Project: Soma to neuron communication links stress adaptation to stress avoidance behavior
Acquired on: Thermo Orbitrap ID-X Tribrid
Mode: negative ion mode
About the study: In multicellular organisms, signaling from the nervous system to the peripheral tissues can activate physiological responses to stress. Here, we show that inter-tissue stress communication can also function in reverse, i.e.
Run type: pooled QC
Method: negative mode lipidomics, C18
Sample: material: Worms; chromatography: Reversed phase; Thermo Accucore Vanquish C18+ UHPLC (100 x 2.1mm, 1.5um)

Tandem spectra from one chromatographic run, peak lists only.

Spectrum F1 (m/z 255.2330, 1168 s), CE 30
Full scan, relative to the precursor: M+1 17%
173.0459,8  255.2328,999

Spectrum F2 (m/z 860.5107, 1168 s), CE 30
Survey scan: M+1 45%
101.0775,974  173.7387,999  267.9944,913

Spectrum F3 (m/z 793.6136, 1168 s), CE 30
110.0696,73  233.0825,215  234.0854,107  248.1059,266
249.1097,112  764.0416,79  764.5800,301  779.5970,999
780.6049,259

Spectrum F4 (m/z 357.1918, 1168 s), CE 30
59.0139,999  60.9147,302  71.9533,327  87.0084,476
190.1180,349  261.2848,303  357.1891,594

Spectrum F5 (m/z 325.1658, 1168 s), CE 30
281.2121,550  325.1661,999

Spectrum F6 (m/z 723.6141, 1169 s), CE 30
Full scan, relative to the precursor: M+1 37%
129.8744,61  223.2047,68  249.0625,70  249.2244,66
275.1000,62  395.4066,73  420.4200,161  421.4247,152
631.6300,68  633.6396,90  662.6499,190  663.6491,999

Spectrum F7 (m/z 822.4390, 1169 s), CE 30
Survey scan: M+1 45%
119.6214,679  181.4194,791  204.4387,808  279.2307,741
745.3962,999

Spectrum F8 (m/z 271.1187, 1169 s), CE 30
87.0089,345  271.1182,999

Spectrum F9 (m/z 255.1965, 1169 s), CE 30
173.0468,98  255.1988,999

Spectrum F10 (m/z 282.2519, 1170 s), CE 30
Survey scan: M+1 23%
57.1747,60  58.2639,66  66.5901,56  77.5482,59
94.5220,68  94.8846,62  111.7674,62  143.3693,70
201.0261,90  282.2524,999

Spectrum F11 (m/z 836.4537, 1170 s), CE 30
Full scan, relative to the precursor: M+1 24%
141.0170,999  189.8163,935  714.4818,889

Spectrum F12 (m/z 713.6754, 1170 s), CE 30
93.0003,410  118.0136,356  136.8672,375  267.2323,512
382.6599,418  445.8623,396  653.6545,999
